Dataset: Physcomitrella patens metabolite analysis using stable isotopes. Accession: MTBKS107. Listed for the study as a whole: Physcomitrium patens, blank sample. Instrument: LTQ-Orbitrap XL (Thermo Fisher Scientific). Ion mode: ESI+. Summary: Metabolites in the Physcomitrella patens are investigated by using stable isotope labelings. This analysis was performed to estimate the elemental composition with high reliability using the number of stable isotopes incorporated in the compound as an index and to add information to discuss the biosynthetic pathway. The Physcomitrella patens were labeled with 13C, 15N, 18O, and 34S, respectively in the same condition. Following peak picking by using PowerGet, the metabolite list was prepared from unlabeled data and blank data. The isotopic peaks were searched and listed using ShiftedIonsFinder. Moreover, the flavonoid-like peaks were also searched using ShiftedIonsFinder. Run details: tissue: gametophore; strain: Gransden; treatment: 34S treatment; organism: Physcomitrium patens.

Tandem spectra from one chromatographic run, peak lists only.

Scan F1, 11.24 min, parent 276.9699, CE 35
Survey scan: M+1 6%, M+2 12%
Mass | Height
189.982 | 32
205.003 | 1000
221.176 | 37
235.269 | 40
235.979 | 90
258.751 | 64

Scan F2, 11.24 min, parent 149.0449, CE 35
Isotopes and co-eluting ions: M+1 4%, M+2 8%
Mass | Height
131.030 | 38
133.082 | 1000

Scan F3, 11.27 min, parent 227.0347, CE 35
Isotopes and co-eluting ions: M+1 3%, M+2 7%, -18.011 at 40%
Mass | Height
154.943 | 196
181.165 | 41
186.047 | 110
195.069 | 54
209.000 | 1000
209.982 | 39
211.040 | 76

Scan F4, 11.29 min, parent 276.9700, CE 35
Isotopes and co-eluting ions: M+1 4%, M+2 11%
Mass | Height
148.099 | 32
205.023 | 1000
236.065 | 59
258.961 | 58

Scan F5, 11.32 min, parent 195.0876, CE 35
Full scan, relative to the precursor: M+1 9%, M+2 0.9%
Mass | Height
114.033 | 57
138.092 | 367
139.064 | 1000
152.186 | 42
154.967 | 699
172.843 | 52
178.084 | 177

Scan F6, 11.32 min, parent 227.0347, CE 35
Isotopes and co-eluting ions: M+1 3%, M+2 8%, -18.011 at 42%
Mass | Height
154.963 | 294
169.146 | 117
181.150 | 44
185.893 | 188
191.207 | 117
199.187 | 38
209.022 | 1000
209.904 | 45
211.110 | 63
212.117 | 35

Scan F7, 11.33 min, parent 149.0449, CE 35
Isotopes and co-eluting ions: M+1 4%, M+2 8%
Mass | Height
107.083 | 32
121.064 | 76
131.081 | 40
133.058 | 1000

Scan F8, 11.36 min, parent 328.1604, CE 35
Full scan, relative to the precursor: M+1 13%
Mass | Height
121.114 | 372
251.950 | 180
255.943 | 67
265.128 | 221
268.041 | 180
269.074 | 281
281.978 | 806
283.032 | 560
284.214 | 132
285.042 | 124
286.103 | 65
287.072 | 563
287.964 | 102
292.005 | 122
293.024 | 81
298.715 | 79
300.017 | 131
301.097 | 182
304.894 | 88
310.020 | 1000
310.986 | 328
312.936 | 268

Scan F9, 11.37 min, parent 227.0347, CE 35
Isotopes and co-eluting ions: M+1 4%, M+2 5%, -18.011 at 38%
Mass | Height
135.149 | 42
154.961 | 311
169.111 | 117
181.132 | 70
185.990 | 223
191.237 | 93
199.207 | 48
209.120 | 1000
210.136 | 60
211.040 | 60
211.951 | 37

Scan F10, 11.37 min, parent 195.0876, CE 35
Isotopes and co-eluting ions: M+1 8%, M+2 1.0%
Mass | Height
113.996 | 38
138.096 | 348
139.096 | 1000
152.180 | 36
154.987 | 647
164.204 | 38
172.942 | 36
178.078 | 164

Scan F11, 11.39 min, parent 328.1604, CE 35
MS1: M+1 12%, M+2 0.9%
Mass | Height
121.065 | 272
124.152 | 137
175.199 | 129
250.967 | 654
253.068 | 216
264.948 | 279
267.112 | 154
268.092 | 116
269.137 | 152
281.204 | 205
282.019 | 596
282.880 | 1000
283.913 | 249
285.003 | 299
285.983 | 440
286.907 | 477
287.934 | 772
299.115 | 125
301.064 | 181
308.974 | 612
310.072 | 929
311.046 | 743

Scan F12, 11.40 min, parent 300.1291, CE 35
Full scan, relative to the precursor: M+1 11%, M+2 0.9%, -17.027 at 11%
Mass | Height
103.077 | 128
121.120 | 1000
258.877 | 78
281.981 | 196
282.854 | 990

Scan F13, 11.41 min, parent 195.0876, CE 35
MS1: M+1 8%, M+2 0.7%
Mass | Height
113.987 | 54
138.093 | 357
139.041 | 1000
152.040 | 57
155.066 | 835
173.031 | 38
178.079 | 195
179.055 | 44

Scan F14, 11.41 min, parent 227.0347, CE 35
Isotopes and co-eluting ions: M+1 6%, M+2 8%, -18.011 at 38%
Mass | Height
154.936 | 210
169.109 | 69
181.044 | 49
186.050 | 154
191.218 | 79
194.875 | 41
199.205 | 33
209.046 | 1000
210.091 | 36
210.985 | 106

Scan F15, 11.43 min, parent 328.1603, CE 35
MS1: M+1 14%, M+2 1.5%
Mass | Height
121.064 | 534
124.117 | 171
174.963 | 163
250.929 | 498
252.113 | 198
253.096 | 223
265.070 | 400
269.187 | 231
281.128 | 149
282.145 | 830
283.049 | 705
283.955 | 167
285.192 | 330
286.013 | 494
286.850 | 543
287.928 | 839
299.070 | 140
304.689 | 172
307.216 | 165
309.232 | 681
310.129 | 1000
311.095 | 533

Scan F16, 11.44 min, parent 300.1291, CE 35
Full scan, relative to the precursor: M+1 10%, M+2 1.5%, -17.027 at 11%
Mass | Height
103.142 | 160
121.111 | 1000
258.970 | 45
282.988 | 819

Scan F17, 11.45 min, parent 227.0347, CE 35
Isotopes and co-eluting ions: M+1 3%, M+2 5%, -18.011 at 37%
Mass | Height
83.990 | 43
154.894 | 211
169.058 | 45
181.083 | 81
186.048 | 109
191.061 | 48
199.214 | 30
208.974 | 1000
211.080 | 63

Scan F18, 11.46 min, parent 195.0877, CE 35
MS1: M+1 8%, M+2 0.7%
Mass | Height
114.048 | 35
138.093 | 331
139.160 | 1000
154.945 | 745
178.001 | 198
179.080 | 45

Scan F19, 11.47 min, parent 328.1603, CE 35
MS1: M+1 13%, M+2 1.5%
Mass | Height
121.049 | 666
124.107 | 291
175.068 | 189
251.090 | 670
253.036 | 360
265.227 | 210
267.003 | 192
268.224 | 213
281.921 | 693
282.951 | 1000
284.153 | 197
285.118 | 342
286.046 | 422
286.961 | 524
287.924 | 603
299.036 | 150
300.987 | 235
305.158 | 147
307.100 | 377
308.868 | 754
310.080 | 919
311.065 | 458

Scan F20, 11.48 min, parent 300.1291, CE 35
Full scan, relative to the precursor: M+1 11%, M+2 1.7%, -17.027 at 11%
Mass | Height
103.105 | 147
121.103 | 1000
282.246 | 255
282.899 | 900

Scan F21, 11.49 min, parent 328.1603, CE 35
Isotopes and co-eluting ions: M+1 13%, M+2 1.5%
Mass | Height
121.100 | 136
122.106 | 65
177.192 | 116
213.113 | 53
250.833 | 198
253.124 | 391
267.971 | 61
269.051 | 97
271.135 | 110
282.819 | 228
284.973 | 247
286.049 | 182
287.817 | 1000
299.087 | 113
301.036 | 251
302.058 | 66
303.084 | 78
305.894 | 97
310.046 | 140
311.050 | 716
314.028 | 116
318.738 | 71

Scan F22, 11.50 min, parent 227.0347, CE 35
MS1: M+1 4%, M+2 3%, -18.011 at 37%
Mass | Height
155.012 | 183
169.168 | 91
181.060 | 45
185.980 | 118
191.203 | 48
195.084 | 44
209.038 | 1000
210.228 | 50
211.155 | 65

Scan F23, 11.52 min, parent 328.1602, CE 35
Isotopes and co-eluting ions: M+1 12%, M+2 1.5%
Mass | Height
121.160 | 628
124.037 | 76
175.027 | 159
251.034 | 440
253.080 | 141
265.009 | 348
267.227 | 182
268.944 | 116
281.942 | 449
282.979 | 680
284.013 | 195
285.035 | 290
285.978 | 313
286.928 | 534
287.896 | 431
296.922 | 93
298.949 | 98
303.175 | 80
307.201 | 214
309.851 | 1000
311.129 | 393
312.722 | 157

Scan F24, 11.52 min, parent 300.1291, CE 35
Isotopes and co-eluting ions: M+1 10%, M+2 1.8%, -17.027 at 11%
Mass | Height
103.088 | 141
121.092 | 944
282.014 | 154
282.863 | 1000

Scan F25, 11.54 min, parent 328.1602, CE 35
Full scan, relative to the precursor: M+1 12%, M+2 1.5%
Mass | Height
99.028 | 97
120.910 | 224
175.113 | 129
239.110 | 69
251.004 | 259
252.990 | 353
268.864 | 405
270.263 | 53
283.077 | 251
284.186 | 142
285.104 | 182
287.078 | 216
287.868 | 1000
289.055 | 339
296.857 | 95
298.971 | 61
300.936 | 406
301.911 | 84
311.146 | 657
312.156 | 175
313.243 | 63
318.808 | 77

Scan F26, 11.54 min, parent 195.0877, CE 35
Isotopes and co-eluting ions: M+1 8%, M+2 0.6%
Mass | Height
114.039 | 34
138.084 | 329
139.105 | 1000
152.096 | 50
154.909 | 644
178.074 | 166

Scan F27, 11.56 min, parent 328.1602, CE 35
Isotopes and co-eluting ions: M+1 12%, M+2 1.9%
Mass | Height
121.113 | 713
124.002 | 160
175.102 | 211
250.989 | 536
252.956 | 178
265.148 | 222
267.041 | 187
281.917 | 518
282.891 | 1000
284.039 | 197
285.143 | 273
285.980 | 262
286.938 | 582
287.871 | 422
292.943 | 150
298.918 | 148
300.984 | 123
307.188 | 148
309.095 | 446
310.057 | 904
311.113 | 483
319.063 | 177

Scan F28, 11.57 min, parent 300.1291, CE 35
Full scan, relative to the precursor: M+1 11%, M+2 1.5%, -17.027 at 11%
Mass | Height
121.091 | 1000
258.949 | 36
282.057 | 182
282.803 | 933

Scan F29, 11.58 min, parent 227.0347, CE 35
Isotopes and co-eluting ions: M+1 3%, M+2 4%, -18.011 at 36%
Mass | Height
121.040 | 32
135.115 | 35
153.173 | 54
155.022 | 309
169.167 | 78
181.079 | 40
184.943 | 39
186.017 | 213
195.087 | 74
205.825 | 39
206.895 | 40
209.002 | 1000
210.090 | 65
211.048 | 66

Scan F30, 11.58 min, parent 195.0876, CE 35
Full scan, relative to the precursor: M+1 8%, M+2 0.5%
Mass | Height
114.037 | 43
134.176 | 32
139.085 | 1000
152.174 | 34
154.940 | 785
164.155 | 48
173.030 | 45
178.065 | 174

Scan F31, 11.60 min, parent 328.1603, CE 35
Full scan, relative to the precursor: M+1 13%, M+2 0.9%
Mass | Height
121.074 | 512
123.940 | 140
251.006 | 727
252.877 | 503
265.191 | 464
267.259 | 197
269.068 | 262
282.060 | 922
282.880 | 908
284.143 | 286
285.325 | 278
286.013 | 450
286.890 | 739
287.936 | 859
291.821 | 134
297.003 | 185
298.926 | 351
301.122 | 129
307.017 | 172
309.189 | 698
310.026 | 1000
311.078 | 531

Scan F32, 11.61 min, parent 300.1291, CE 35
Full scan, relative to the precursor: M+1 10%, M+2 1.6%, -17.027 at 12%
Mass | Height
103.124 | 121
121.093 | 962
258.855 | 58
281.847 | 86
282.786 | 1000

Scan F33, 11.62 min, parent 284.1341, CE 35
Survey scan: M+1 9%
Mass | Height
86.943 | 218
105.015 | 1000
135.161 | 55
212.111 | 40
239.184 | 159
241.089 | 31
243.064 | 144
249.119 | 66
252.132 | 46
256.269 | 33
263.068 | 31
267.064 | 214
268.044 | 78

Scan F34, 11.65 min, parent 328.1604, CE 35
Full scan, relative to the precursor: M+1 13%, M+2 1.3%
Mass | Height
121.039 | 193
251.016 | 610
252.954 | 554
265.056 | 445
266.970 | 134
268.043 | 119
269.012 | 199
281.948 | 554
282.905 | 826
284.060 | 138
285.192 | 289
285.939 | 358
287.031 | 858
287.906 | 742
299.016 | 222
300.077 | 139
301.006 | 115
303.954 | 101
309.028 | 630
310.047 | 1000
311.087 | 594
312.942 | 104

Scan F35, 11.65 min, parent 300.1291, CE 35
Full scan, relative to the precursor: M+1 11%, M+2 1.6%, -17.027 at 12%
Mass | Height
103.128 | 117
121.088 | 921
253.866 | 38
255.125 | 46
258.925 | 162
282.208 | 475
283.020 | 1000
291.115 | 32

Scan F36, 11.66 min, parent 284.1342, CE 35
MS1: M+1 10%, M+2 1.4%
Mass | Height
87.108 | 202
104.994 | 1000
121.056 | 35
238.020 | 40
239.188 | 122
242.842 | 136
248.262 | 39
249.125 | 80
265.873 | 294
268.070 | 105

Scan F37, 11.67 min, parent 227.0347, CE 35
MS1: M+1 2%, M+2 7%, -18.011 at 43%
Mass | Height
154.855 | 213
169.172 | 50
170.125 | 35
185.873 | 195
191.057 | 59
195.185 | 31
199.025 | 35
209.076 | 1000
210.012 | 64
211.011 | 67
211.937 | 33

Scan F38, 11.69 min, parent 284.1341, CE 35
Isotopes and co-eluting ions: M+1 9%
Mass | Height
87.109 | 189
105.055 | 1000
121.059 | 84
124.896 | 42
134.107 | 96
135.122 | 46
211.161 | 38
223.035 | 42
237.046 | 53
238.041 | 76
239.086 | 120
240.939 | 39
241.979 | 58
243.057 | 80
244.084 | 63
247.192 | 76
251.183 | 46
265.142 | 469
266.295 | 646
267.020 | 525
268.041 | 85
269.154 | 41

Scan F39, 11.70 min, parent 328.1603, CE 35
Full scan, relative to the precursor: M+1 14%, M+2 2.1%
Mass | Height
121.015 | 136
124.112 | 81
252.104 | 50
265.114 | 274
269.024 | 137
276.965 | 69
282.020 | 487
283.123 | 321
284.189 | 106
284.967 | 84
286.880 | 550
296.851 | 44
299.003 | 83
300.205 | 84
301.006 | 105
303.138 | 41
304.816 | 103
306.015 | 50
310.143 | 1000
313.106 | 68
314.089 | 83
328.159 | 44

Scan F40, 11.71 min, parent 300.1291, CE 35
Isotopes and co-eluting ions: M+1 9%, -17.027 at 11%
Mass | Height
103.097 | 102
121.003 | 602
255.181 | 34
258.938 | 335
270.211 | 36
276.835 | 51
281.927 | 423
282.893 | 1000
284.072 | 83
285.065 | 39
290.780 | 62

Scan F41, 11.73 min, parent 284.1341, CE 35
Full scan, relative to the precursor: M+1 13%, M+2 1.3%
Mass | Height
87.092 | 234
105.132 | 1000
121.130 | 45
134.148 | 101
135.174 | 44
211.200 | 43
213.205 | 45
222.976 | 37
237.121 | 55
238.083 | 92
239.150 | 100
241.295 | 34
242.035 | 42
243.034 | 83
243.942 | 47
247.263 | 104
255.105 | 34
265.110 | 448
266.058 | 454
266.957 | 825
268.045 | 92
269.050 | 36

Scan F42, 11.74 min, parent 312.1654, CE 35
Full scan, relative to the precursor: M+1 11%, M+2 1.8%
Mass | Height
114.103 | 277
194.118 | 193
232.117 | 54
264.035 | 49
265.879 | 115
267.065 | 186
268.008 | 69
268.826 | 48
270.970 | 373
276.083 | 139
282.102 | 57
284.005 | 1000
285.049 | 35
288.332 | 76
293.828 | 473
296.297 | 98
297.033 | 496

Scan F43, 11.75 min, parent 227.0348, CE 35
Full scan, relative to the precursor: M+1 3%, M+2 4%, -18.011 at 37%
Mass | Height
133.019 | 33
154.892 | 264
181.136 | 56
183.019 | 35
185.128 | 33
186.012 | 193
191.231 | 59
195.064 | 43
196.767 | 31
199.133 | 57
208.958 | 1000
210.044 | 55
211.169 | 97

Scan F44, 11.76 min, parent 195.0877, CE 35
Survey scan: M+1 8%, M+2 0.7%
Mass | Height
138.111 | 359
139.150 | 1000
154.992 | 844
164.187 | 67
172.996 | 53
178.007 | 156
179.070 | 66

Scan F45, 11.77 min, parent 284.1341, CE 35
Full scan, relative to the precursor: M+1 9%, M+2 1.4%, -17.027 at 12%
Mass | Height
87.115 | 209
105.100 | 1000
121.099 | 30
134.034 | 60
211.178 | 39
223.020 | 48
237.182 | 41
238.087 | 43
239.138 | 87
241.163 | 30
242.144 | 42
243.149 | 56
244.037 | 38
247.220 | 76
248.818 | 31
251.110 | 31
265.246 | 316
265.978 | 186
266.834 | 803
268.001 | 75
269.106 | 55

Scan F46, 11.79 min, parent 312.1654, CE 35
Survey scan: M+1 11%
Mass | Height
114.155 | 315
222.144 | 41
231.940 | 56
251.014 | 45
256.030 | 32
266.301 | 47
266.996 | 157
268.138 | 110
270.862 | 328
271.959 | 53
276.036 | 113
278.052 | 49
281.071 | 96
282.106 | 43
284.033 | 1000
291.077 | 40
293.997 | 420
295.238 | 117
296.013 | 64
296.992 | 359
300.157 | 57
303.148 | 70

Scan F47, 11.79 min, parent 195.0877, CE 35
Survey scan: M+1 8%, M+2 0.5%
Mass | Height
114.089 | 38
138.151 | 383
139.063 | 1000
152.031 | 33
154.927 | 872
164.161 | 91
172.803 | 42
178.005 | 216
179.077 | 65

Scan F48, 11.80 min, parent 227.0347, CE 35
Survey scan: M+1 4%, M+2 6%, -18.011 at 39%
Mass | Height
135.133 | 44
155.052 | 255
169.148 | 96
181.179 | 32
183.097 | 32
185.025 | 47
186.002 | 173
191.165 | 64
195.075 | 41
209.115 | 1000
211.160 | 100

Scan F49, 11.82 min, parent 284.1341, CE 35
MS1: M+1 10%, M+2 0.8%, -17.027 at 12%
Mass | Height
87.111 | 215
105.020 | 1000
211.208 | 35
213.176 | 35
237.096 | 49
238.065 | 60
239.062 | 47
240.170 | 44
241.856 | 34
243.011 | 72
243.938 | 36
265.107 | 391
265.973 | 269
266.849 | 691
267.978 | 47
269.013 | 34

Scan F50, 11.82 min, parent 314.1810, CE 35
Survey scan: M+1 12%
Mass | Height
107.136 | 202
114.154 | 82
116.989 | 46
135.052 | 410
268.876 | 349
272.180 | 32
272.958 | 476
277.920 | 64
278.984 | 329
286.084 | 309
290.924 | 102
295.902 | 1000
296.796 | 554
297.824 | 52

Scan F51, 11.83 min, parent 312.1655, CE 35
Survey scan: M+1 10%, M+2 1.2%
Mass | Height
110.988 | 40
114.137 | 350
194.198 | 168
249.032 | 60
251.971 | 46
263.840 | 36
265.872 | 128
267.130 | 227
270.903 | 357
277.866 | 42
280.718 | 43
282.004 | 43
284.055 | 1000
288.685 | 37
290.913 | 34
291.822 | 48
293.963 | 313
295.017 | 132
296.078 | 81
297.032 | 319
300.362 | 33
308.237 | 51

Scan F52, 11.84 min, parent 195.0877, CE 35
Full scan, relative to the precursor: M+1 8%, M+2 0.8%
Mass | Height
113.991 | 70
138.076 | 343
139.091 | 1000
155.028 | 859
168.155 | 32
172.966 | 30
178.070 | 163
179.122 | 132

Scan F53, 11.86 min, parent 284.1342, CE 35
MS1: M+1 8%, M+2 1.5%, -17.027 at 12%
Mass | Height
87.063 | 194
105.049 | 1000
134.148 | 79
211.143 | 39
223.014 | 35
237.046 | 33
238.015 | 49
239.107 | 68
243.021 | 43
244.008 | 36
247.204 | 76
265.105 | 400
268.067 | 47
269.048 | 36

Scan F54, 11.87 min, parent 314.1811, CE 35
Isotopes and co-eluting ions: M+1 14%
Mass | Height
107.021 | 500
117.149 | 105
131.119 | 32
135.030 | 1000
180.069 | 34
208.208 | 54
250.208 | 37
268.337 | 99
269.084 | 632
270.119 | 49
272.900 | 748
277.805 | 84
279.031 | 447
286.054 | 469
290.919 | 134
295.897 | 840
296.975 | 589
297.989 | 42
299.089 | 89
304.104 | 41

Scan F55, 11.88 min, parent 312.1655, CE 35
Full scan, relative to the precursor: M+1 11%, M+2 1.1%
Mass | Height
114.137 | 575
132.992 | 47
187.071 | 52
207.209 | 72
251.094 | 69
252.147 | 61
265.940 | 167
267.047 | 255
270.015 | 117
271.006 | 475
271.886 | 58
275.760 | 107
276.831 | 50
282.063 | 93
284.267 | 1000
293.678 | 506
294.317 | 102
295.029 | 135
296.370 | 321
297.002 | 306
303.332 | 53
308.146 | 103

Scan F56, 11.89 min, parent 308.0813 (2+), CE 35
Mass | Height
130.076 | 921
179.151 | 50
243.059 | 54
243.691 | 152
267.012 | 69
270.524 | 379
276.558 | 417
279.669 | 65
289.983 | 125
293.177 | 55
299.451 | 698
300.333 | 117
355.072 | 70
356.989 | 1000
358.167 | 102
383.092 | 69
411.200 | 165
485.148 | 101
486.113 | 629
487.121 | 68
539.282 | 64
540.246 | 113

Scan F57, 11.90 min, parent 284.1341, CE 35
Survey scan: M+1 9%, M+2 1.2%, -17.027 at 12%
Mass | Height
87.103 | 187
105.005 | 1000
134.154 | 62
237.086 | 36
238.089 | 41
239.192 | 64
241.202 | 31
243.082 | 47
265.137 | 378
265.968 | 216
266.864 | 680
267.956 | 62
269.048 | 52

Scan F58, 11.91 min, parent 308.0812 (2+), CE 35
Mass | Height
130.136 | 1000
131.073 | 67
134.153 | 51
179.118 | 49
243.527 | 252
261.509 | 49
270.638 | 319
276.561 | 469
277.178 | 68
290.107 | 75
293.001 | 45
299.574 | 910
300.186 | 75
355.117 | 87
356.338 | 146
357.103 | 856
358.126 | 73
383.087 | 72
411.176 | 86
485.965 | 975
487.105 | 86
539.955 | 188

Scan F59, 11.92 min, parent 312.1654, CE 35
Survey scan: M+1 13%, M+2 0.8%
Mass | Height
194.226 | 238
230.159 | 38
240.166 | 38
261.017 | 33
264.143 | 52
265.987 | 126
266.954 | 303
270.318 | 70
270.995 | 352
275.925 | 85
281.895 | 79
284.088 | 1000
293.345 | 67
294.009 | 415
295.123 | 161
296.313 | 104
297.012 | 434
297.936 | 92
303.019 | 94

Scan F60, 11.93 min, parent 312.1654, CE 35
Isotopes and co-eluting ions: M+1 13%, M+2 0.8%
Mass | Height
99.109 | 31
114.054 | 123
117.042 | 193
135.012 | 713
136.160 | 40
232.960 | 30
241.139 | 45
241.971 | 75
251.256 | 64
269.137 | 380
271.287 | 33
272.882 | 544
277.863 | 74
279.012 | 520
286.148 | 388
287.019 | 41
295.855 | 1000
296.869 | 725
299.038 | 85
